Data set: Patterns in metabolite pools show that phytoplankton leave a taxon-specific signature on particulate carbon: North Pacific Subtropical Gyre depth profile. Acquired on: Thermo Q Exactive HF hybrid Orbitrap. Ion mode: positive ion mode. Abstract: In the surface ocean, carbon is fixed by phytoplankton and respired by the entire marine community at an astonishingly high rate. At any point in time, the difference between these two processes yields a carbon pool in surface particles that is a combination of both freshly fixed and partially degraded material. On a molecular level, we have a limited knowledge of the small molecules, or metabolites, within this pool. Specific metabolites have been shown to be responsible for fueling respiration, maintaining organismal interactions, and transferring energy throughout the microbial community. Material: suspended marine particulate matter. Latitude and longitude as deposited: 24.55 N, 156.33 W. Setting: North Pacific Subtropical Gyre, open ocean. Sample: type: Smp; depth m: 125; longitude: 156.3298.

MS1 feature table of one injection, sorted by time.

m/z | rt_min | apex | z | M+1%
298.082 | 0.02 | 2.7e5 | - | -
170.097 | 0.02 | 2.5e5 | 1 | 18
163.097 | 0.02 | 2.3e5 | - | -
143.034 | 0.02 | 5.7e4 | - | -
173.045 | 0.02 | 5.0e4 | - | -
185.190 | 0.02 | 4.6e4 | - | -
133.065 | 0.02 | 4.4e4 | - | -
158.154 | 0.02 | 4.4e4 | - | -
160.023 | 0.02 | 5.5e5 | - | -
121.065 | 0.02 | 2.0e5 | - | -
187.127 | 0.02 | 1.7e5 | - | -
129.128 | 0.02 | 1.0e5 | - | -
143.143 | 0.02 | 7.9e4 | - | -
141.018 | 0.02 | 6.7e4 | - | -
446.120 | 0.02 | 5.9e4 | - | -
159.138 | 0.03 | 1.7e5 | - | -
115.039 | 0.03 | 8.6e4 | - | -
121.029 | 0.03 | 7.7e4 | - | -
107.050 | 0.03 | 2.9e5 | - | -
117.091 | 0.03 | 1.7e5 | - | -
283.263 | 0.03 | 1.5e5 | - | -
157.159 | 0.03 | 6.3e4 | - | -
129.018 | 0.03 | 5.9e4 | - | -
103.076 | 0.04 | 2.2e5 | - | -
135.081 | 0.04 | 1.5e5 | 1 | 19
133.068 | 0.04 | 1.4e5 | - | -
116.053 | 0.04 | 1.1e5 | - | -
186.022 | 0.04 | 9.3e4 | 1 | 22
298.086 | 0.04 | 9.1e4 | - | -
141.127 | 0.04 | 5.6e4 | - | -
91.055 | 0.04 | 6.3e5 | - | -
119.086 | 0.04 | 2.6e5 | - | -
213.282 | 0.04 | 1.9e5 | - | -
214.902 | 0.04 | 1.8e5 | - | -
97.102 | 0.04 | 1.3e5 | - | -
135.117 | 0.04 | 1.1e5 | - | -
121.101 | 0.04 | 1.1e5 | - | -
113.024 | 0.04 | 1.1e5 | - | -
159.027 | 0.04 | 1.0e5 | - | -
125.024 | 0.05 | 1.2e5 | - | -
131.034 | 0.05 | 9.8e4 | - | -
157.050 | 0.05 | 8.1e4 | - | -
145.050 | 0.05 | 5.7e4 | - | -
121.032 | 0.05 | 5.5e4 | - | -
183.175 | 0.05 | 4.7e4 | - | -
142.996 | 0.05 | 1.4e5 | - | -
105.070 | 0.05 | 1.1e5 | - | -
109.029 | 0.05 | 7.8e4 | - | -
148.039 | 0.05 | 7.2e4 | - | -
169.050 | 0.05 | 5.4e4 | - | -
171.174 | 0.05 | 5.2e4 | - | -
241.034 | 0.05 | 4.3e4 | - | -
118.069 | 0.06 | 1.7e5 | - | -
214.152 | 0.06 | 1.5e5 | - | -
139.039 | 0.06 | 8.2e4 | - | -
155.034 | 0.06 | 8.2e4 | - | -
214.132 | 0.06 | 4.8e4 | - | -
171.029 | 0.06 | 5.4e4 | - | -
188.093 | 0.06 | 4.3e4 | - | -
126.066 | 0.07 | 6.1e5 | - | -
120.056 | 0.07 | 5.9e5 | - | -
164.118 | 0.07 | 3.8e5 | - | -
239.237 | 0.07 | 2.5e5 | - | -
202.109 | 0.07 | 2.2e5 | - | -
98.048 | 0.07 | 2.1e5 | - | -
109.040 | 0.07 | 1.5e5 | - | -
139.074 | 0.07 | 1.2e5 | - | -
163.112 | 0.07 | 9.8e4 | - | -
194.129 | 0.07 | 8.4e4 | - | -
137.095 | 0.07 | 8.4e4 | - | -
211.132 | 0.07 | 7.4e4 | - | -
184.043 | 0.07 | 6.7e4 | - | -
241.216 | 0.07 | 6.4e4 | - | -
165.126 | 0.07 | 6.2e4 | - | -
160.031 | 0.07 | 5.1e4 | - | -
180.113 | 0.07 | 4.7e4 | - | -
154.061 | 0.07 | 1.1e5 | - | -
223.989 | 0.09 | 6.2e5 | - | -
153.994 | 0.09 | 5.8e5 | - | -
200.973 | 0.09 | 4.2e5 | - | -
195.994 | 0.09 | 3.0e5 | - | -
175.535 | 0.09 | 1.3e5 | - | -
294.000 | 0.09 | 1.2e5 | - | -
213.078 | 0.09 | 1.1e5 | - | -
184.540 | 0.09 | 8.1e4 | - | -
197.104 | 0.09 | 6.9e5 | 1 | 9
138.066 | 0.09 | 5.6e5 | - | -
165.983 | 0.09 | 2.5e5 | - | -
151.098 | 0.09 | 2.3e5 | - | -
135.067 | 0.09 | 1.2e5 | - | -
193.109 | 0.09 | 7.8e4 | - | -
194.104 | 0.09 | 6.1e4 | - | -
121.076 | 0.09 | 5.8e4 | - | -
136.051 | 0.09 | 5.8e4 | - | -
225.098 | 0.09 | 5.6e4 | - | -
220.119 | 0.09 | 5.1e4 | - | -
207.125 | 0.09 | 4.9e4 | - | -
187.060 | 0.09 | 4.8e4 | - | -
96.069 | 0.09 | 4.6e4 | - | -
124.051 | 0.10 | 3.9e5 | - | -
149.082 | 0.10 | 3.9e5 | - | -
167.093 | 0.10 | 2.7e5 | - | -
182.136 | 0.10 | 2.1e5 | - | -
111.067 | 0.10 | 2.1e5 | - | -
141.102 | 0.10 | 1.3e5 | - | -
177.114 | 0.10 | 6.9e4 | - | -
137.108 | 0.10 | 6.0e4 | - | -
236.072 | 0.10 | 9.2e4 | - | -
180.125 | 0.12 | 4.8e4 | - | -
144.113 | 0.12 | 3.5e5 | - | -
111.081 | 0.12 | 3.2e5 | - | -
214.902 | 0.12 | 4.5e4 | - | -
98.985 | 0.13 | 1.0e5 | - | -
129.091 | 0.13 | 4.6e5 | - | -
97.065 | 0.13 | 4.1e5 | - | -
115.076 | 0.14 | 6.6e5 | 1 | 6
133.065 | 0.14 | 7.9e4 | - | -
143.107 | 0.15 | 4.7e5 | - | -
94.006 | 0.15 | 4.4e4 | - | -
113.060 | 0.17 | 3.8e5 | - | -
116.107 | 0.17 | 3.4e5 | - | -
117.103 | 0.17 | 1.8e5 | - | -
142.159 | 0.17 | 7.7e4 | - | -
149.096 | 0.17 | 6.3e4 | - | -
156.102 | 0.17 | 5.2e4 | - | -
129.055 | 0.17 | 1.5e5 | - | -
161.096 | 0.17 | 1.4e5 | - | -
111.045 | 0.17 | 1.3e5 | - | -
146.093 | 0.17 | 1.3e5 | - | -
125.060 | 0.17 | 1.3e5 | - | -
156.113 | 0.17 | 1.3e5 | - | -
215.164 | 0.17 | 1.2e5 | - | -
154.134 | 0.17 | 1.2e5 | - | -
137.060 | 0.17 | 1.1e5 | - | -
172.072 | 0.17 | 9.1e4 | - | -
141.055 | 0.17 | 9.0e4 | - | -
183.988 | 0.17 | 8.5e4 | - | -
161.117 | 0.17 | 7.6e4 | - | -
137.096 | 0.17 | 7.1e4 | - | -
165.091 | 0.17 | 5.7e4 | - | -
180.125 | 0.17 | 5.5e4 | - | -
146.081 | 0.17 | 5.4e4 | - | -
169.159 | 0.17 | 4.5e4 | - | -
170.027 | 0.18 | 4.4e5 | - | -
139.112 | 0.18 | 3.3e5 | - | -
127.051 | 0.18 | 2.2e5 | - | -
226.053 | 0.18 | 1.8e5 | - | -
194.104 | 0.18 | 9.8e4 | - | -
171.077 | 0.18 | 8.3e4 | - | -
185.081 | 0.18 | 7.2e4 | - | -
105.070 | 0.18 | 5.7e4 | - | -
107.050 | 0.18 | 5.7e4 | - | -
209.104 | 0.18 | 5.5e4 | - | -
100.040 | 0.18 | 7.1e5 | - | -
126.067 | 0.18 | 7.0e5 | - | -
110.072 | 0.18 | 6.9e5 | - | -
125.071 | 0.18 | 6.2e5 | - | -
100.113 | 0.18 | 5.6e5 | - | -
136.062 | 0.18 | 5.6e5 | - | -
151.098 | 0.18 | 5.3e5 | - | -
195.123 | 0.18 | 5.2e5 | - | -
231.116 | 0.18 | 4.9e5 | - | -
128.082 | 0.18 | 4.8e5 | - | -
154.098 | 0.18 | 4.8e5 | - | -
150.103 | 0.18 | 4.7e5 | - | -
100.051 | 0.18 | 4.7e5 | - | -
137.082 | 0.18 | 4.4e5 | - | -
111.056 | 0.18 | 4.3e5 | - | -
144.077 | 0.18 | 3.8e5 | - | -
136.087 | 0.18 | 3.4e5 | - | -
149.082 | 0.18 | 3.4e5 | - | -
118.050 | 0.18 | 3.4e5 | - | -
141.047 | 0.18 | 3.2e5 | - | -
156.077 | 0.18 | 3.2e5 | - | -
145.061 | 0.18 | 3.0e5 | - | -
152.082 | 0.18 | 2.8e5 | - | -
102.067 | 0.18 | 2.7e5 | - | -
163.098 | 0.18 | 2.7e5 | - | -
123.067 | 0.18 | 2.6e5 | - | -
166.098 | 0.18 | 2.4e5 | - | -
168.077 | 0.18 | 2.4e5 | - | -
130.061 | 0.18 | 2.3e5 | - | -
127.039 | 0.18 | 2.3e5 | - | -
141.066 | 0.18 | 2.3e5 | - | -
168.113 | 0.18 | 2.3e5 | - | -
142.061 | 0.18 | 2.3e5 | - | -
114.055 | 0.18 | 2.2e5 | - | -
95.061 | 0.18 | 2.1e5 | - | -
155.082 | 0.18 | 2.1e5 | - | -
153.077 | 0.18 | 2.0e5 | - | -
155.107 | 0.18 | 1.9e5 | - | -
181.109 | 0.18 | 1.9e5 | - | -
140.118 | 0.18 | 1.6e5 | - | -
153.114 | 0.18 | 1.6e5 | - | -
114.030 | 0.18 | 1.5e5 | - | -
113.035 | 0.18 | 1.4e5 | - | -
200.147 | 0.18 | 1.4e5 | - | -
139.087 | 0.18 | 1.4e5 | - | -
159.011 | 0.18 | 1.2e5 | - | -
108.056 | 0.18 | 1.2e5 | - | -
165.077 | 0.18 | 1.2e5 | - | -
97.040 | 0.18 | 1.2e5 | - | -
164.082 | 0.18 | 1.2e5 | - | -
131.071 | 0.18 | 1.2e5 | - | -
177.114 | 0.18 | 1.2e5 | - | -
182.093 | 0.18 | 1.2e5 | - | -
127.062 | 0.18 | 1.1e5 | - | -
273.127 | 0.18 | 1.1e5 | - | -
150.066 | 0.18 | 1.1e5 | - | -
274.122 | 0.18 | 1.0e5 | - | -
141.077 | 0.18 | 1.0e5 | - | -
134.072 | 0.18 | 9.8e4 | - | -
173.092 | 0.18 | 9.4e4 | - | -
139.062 | 0.18 | 9.4e4 | - | -
108.045 | 0.18 | 9.2e4 | - | -
193.109 | 0.18 | 8.7e4 | - | -
183.088 | 0.18 | 8.7e4 | - | -
211.119 | 0.18 | 8.5e4 | - | -
178.109 | 0.18 | 8.4e4 | - | -
153.055 | 0.18 | 8.2e4 | - | -
95.019 | 0.18 | 8.1e4 | - | -
161.083 | 0.18 | 7.9e4 | - | -
176.093 | 0.18 | 7.9e4 | - | -
119.046 | 0.18 | 7.8e4 | - | -
137.071 | 0.18 | 7.6e4 | - | -
169.097 | 0.18 | 7.5e4 | - | -
121.076 | 0.18 | 7.3e4 | - | -
151.092 | 0.18 | 7.3e4 | - | -
146.056 | 0.18 | 7.2e4 | - | -
169.072 | 0.18 | 7.0e4 | - | -
445.121 | 0.18 | 6.9e4 | - | -
157.109 | 0.18 | 6.9e4 | - | -
138.055 | 0.18 | 6.8e4 | - | -
159.065 | 0.18 | 6.6e4 | - | -
171.065 | 0.18 | 6.6e4 | - | -
191.093 | 0.18 | 6.6e4 | - | -
153.102 | 0.18 | 6.5e4 | - | -
223.118 | 0.18 | 6.4e4 | - | -
139.050 | 0.18 | 6.4e4 | - | -
171.113 | 0.18 | 5.6e4 | - | -
184.072 | 0.18 | 5.5e4 | - | -
196.108 | 0.18 | 5.5e4 | - | -
202.083 | 0.18 | 5.4e4 | - | -
147.080 | 0.18 | 4.7e4 | - | -
198.124 | 0.18 | 4.7e4 | - | -
118.062 | 0.18 | 4.6e4 | - | -
135.092 | 0.18 | 4.5e4 | - | -
133.086 | 0.18 | 4.4e4 | - | -
169.050 | 0.18 | 4.3e4 | - | -
99.081 | 0.19 | 6.9e5 | - | -
127.076 | 0.19 | 2.8e5 | - | -
104.035 | 0.19 | 1.6e5 | - | -
159.077 | 0.19 | 1.2e5 | - | -
184.108 | 0.19 | 1.1e5 | - | -
151.076 | 0.19 | 6.9e4 | - | -
158.081 | 0.19 | 6.6e4 | - | -
157.061 | 0.19 | 6.1e4 | - | -
108.081 | 0.19 | 5.8e4 | - | -
171.088 | 0.19 | 5.6e4 | - | -
117.091 | 0.19 | 5.4e4 | - | -
183.175 | 0.19 | 5.2e4 | - | -
93.022 | 0.19 | 2.4e5 | - | -
94.066 | 0.20 | 6.0e5 | - | -
125.096 | 0.20 | 4.3e5 | - | -
113.097 | 0.20 | 4.3e5 | - | -
127.112 | 0.20 | 3.6e5 | - | -
151.112 | 0.20 | 1.8e5 | - | -
174.954 | 0.20 | 8.7e4 | - | -
117.022 | 0.20 | 4.3e4 | - | -
123.117 | 0.20 | 1.6e5 | - | -
133.101 | 0.20 | 5.8e4 | - | -
114.074 | 0.20 | 5.5e4 | - | -
107.086 | 0.21 | 2.4e5 | - | -
183.989 | 0.21 | 9.1e4 | - | -
145.122 | 0.21 | 8.8e4 | - | -
135.044 | 0.21 | 6.8e4 | - | -
95.086 | 0.22 | 3.5e5 | - | -
143.070 | 0.22 | 1.4e5 | - | -
141.128 | 0.22 | 1.1e5 | - | -
163.076 | 0.22 | 9.8e4 | - | -
143.045 | 0.22 | 7.8e4 | - | -
155.143 | 0.22 | 6.6e4 | - | -
183.081 | 0.22 | 6.4e4 | - | -
109.102 | 0.22 | 3.7e5 | - | -
157.123 | 0.22 | 2.9e5 | - | -
169.123 | 0.22 | 1.8e5 | - | -
184.076 | 0.22 | 1.5e5 | - | -
209.154 | 0.22 | 8.7e4 | - | -
131.107 | 0.22 | 4.9e4 | - | -
139.076 | 0.23 | 2.0e5 | - | -
134.064 | 0.23 | 1.4e5 | - | -
122.060 | 0.23 | 7.5e4 | - | -
185.115 | 0.23 | 3.6e5 | - | -
141.091 | 0.23 | 2.8e5 | - | -
171.138 | 0.23 | 2.4e5 | - | -
153.128 | 0.23 | 1.7e5 | - | -
213.282 | 0.23 | 4.4e4 | - | -
427.379 | 0.23 | 4.3e4 | - | -
199.170 | 0.24 | 5.6e5 | - | -
235.170 | 0.24 | 1.1e5 | - | -
137.133 | 0.24 | 6.3e4 | - | -
213.135 | 0.24 | 4.5e4 | - | -
128.107 | 0.24 | 4.2e5 | - | -
129.128 | 0.25 | 1.8e5 | - | -
217.180 | 0.25 | 1.3e5 | - | -
183.138 | 0.25 | 7.2e4 | - | -
204.139 | 0.25 | 6.1e4 | - | -
152.017 | 0.25 | 5.8e4 | - | -
102.971 | 0.25 | 4.6e4 | - | -
111.117 | 0.25 | 2.9e5 | - | -
167.107 | 0.25 | 1.5e5 | - | -
113.108 | 0.26 | 6.0e5 | - | -
99.092 | 0.26 | 4.6e5 | - | -
169.145 | 0.26 | 2.2e5 | - | -
199.119 | 0.26 | 9.0e4 | - | -
135.117 | 0.26 | 8.4e4 | - | -
170.129 | 0.26 | 7.7e4 | - | -
158.129 | 0.26 | 5.5e4 | - | -
100.087 | 0.27 | 6.6e5 | - | -
144.113 | 0.27 | 4.5e5 | - | -
139.098 | 0.27 | 3.8e5 | 1 | 10
167.129 | 0.27 | 3.2e5 | - | -
194.118 | 0.27 | 2.0e5 | - | -
160.108 | 0.27 | 1.9e5 | - | -
130.134 | 0.27 | 1.6e5 | - | -
96.081 | 0.27 | 1.5e5 | - | -
159.113 | 0.27 | 8.6e4 | - | -
146.129 | 0.27 | 7.0e4 | - | -
169.159 | 0.27 | 5.2e4 | - | -
197.154 | 0.28 | 8.1e4 | - | -
144.138 | 0.28 | 8.0e4 | - | -
102.533 | 0.28 | 4.8e4 | - | -
140.021 | 0.28 | 4.3e4 | - | -
116.082 | 0.28 | 3.4e5 | - | -
130.098 | 0.28 | 2.9e5 | - | -
153.091 | 0.28 | 1.7e5 | - | -
127.106 | 0.28 | 1.5e5 | - | -
213.983 | 0.28 | 8.7e4 | - | -
185.117 | 0.28 | 8.0e4 | - | -
167.143 | 0.28 | 7.9e4 | - | -
200.173 | 0.28 | 7.6e4 | - | -
142.996 | 0.28 | 5.4e4 | - | -
139.062 | 0.28 | 4.9e4 | - | -
193.109 | 0.28 | 4.6e4 | - | -
231.088 | 0.28 | 4.3e4 | - | -
173.117 | 0.28 | 4.3e4 | - | -
136.062 | 0.29 | 2.8e5 | - | -
185.154 | 0.29 | 1.8e5 | - | -
183.124 | 0.29 | 1.8e5 | - | -
141.047 | 0.29 | 1.6e5 | - | -
112.095 | 0.29 | 1.2e5 | - | -
177.055 | 0.29 | 7.3e4 | - | -
211.170 | 0.29 | 5.2e4 | - | -
181.159 | 0.29 | 5.0e4 | - | -
230.065 | 0.29 | 4.5e4 | - | -
151.092 | 0.29 | 4.4e4 | - | -
105.034 | 0.29 | 4.4e4 | - | -
519.140 | 0.29 | 9.1e4 | - | -
173.030 | 0.29 | 5.2e4 | - | -
196.048 | 0.30 | 3.4e5 | - | -
183.989 | 0.30 | 1.2e5 | - | -
110.522 | 0.30 | 3.1e5 | - | -
131.045 | 0.30 | 1.6e5 | - | -
216.096 | 0.30 | 1.5e5 | - | -
195.138 | 0.30 | 6.5e4 | - | -
278.027 | 0.31 | 9.3e4 | - | -
196.017 | 0.32 | 1.5e5 | - | -
116.017 | 0.32 | 1.4e5 | - | -
174.088 | 0.32 | 1.2e5 | - | -
195.102 | 0.32 | 8.7e4 | - | -
187.119 | 0.32 | 5.0e4 | - | -
170.093 | 0.33 | 3.2e5 | - | -
165.114 | 0.33 | 2.8e5 | - | -
206.141 | 0.33 | 6.9e4 | - | -
132.113 | 0.33 | 5.9e4 | - | -
115.051 | 0.33 | 6.5e5 | - | -
195.123 | 0.33 | 6.3e5 | - | -
141.047 | 0.33 | 5.7e5 | 1 | 13
90.056 | 0.33 | 5.3e5 | - | -
130.087 | 0.33 | 4.9e5 | - | -
115.087 | 0.33 | 4.7e5 | - | -
164.136 | 0.33 | 4.7e5 | - | -
129.103 | 0.33 | 3.5e5 | - | -
127.039 | 0.33 | 3.3e5 | - | -
158.093 | 0.33 | 3.2e5 | - | -
143.082 | 0.33 | 3.1e5 | - | -
123.056 | 0.33 | 2.6e5 | - | -
132.066 | 0.33 | 2.3e5 | - | -
144.102 | 0.33 | 1.9e5 | - | -
155.093 | 0.33 | 1.9e5 | - | -
144.066 | 0.33 | 1.8e5 | - | -
128.071 | 0.33 | 1.7e5 | - | -
157.097 | 0.33 | 1.6e5 | - | -
130.050 | 0.33 | 1.4e5 | - | -
158.118 | 0.33 | 1.1e5 | - | -
224.012 | 0.33 | 9.5e4 | - | -
112.040 | 0.33 | 9.1e4 | - | -
158.081 | 0.33 | 8.2e4 | - | -
271.227 | 0.33 | 7.0e4 | - | -
146.081 | 0.33 | 7.0e4 | - | -
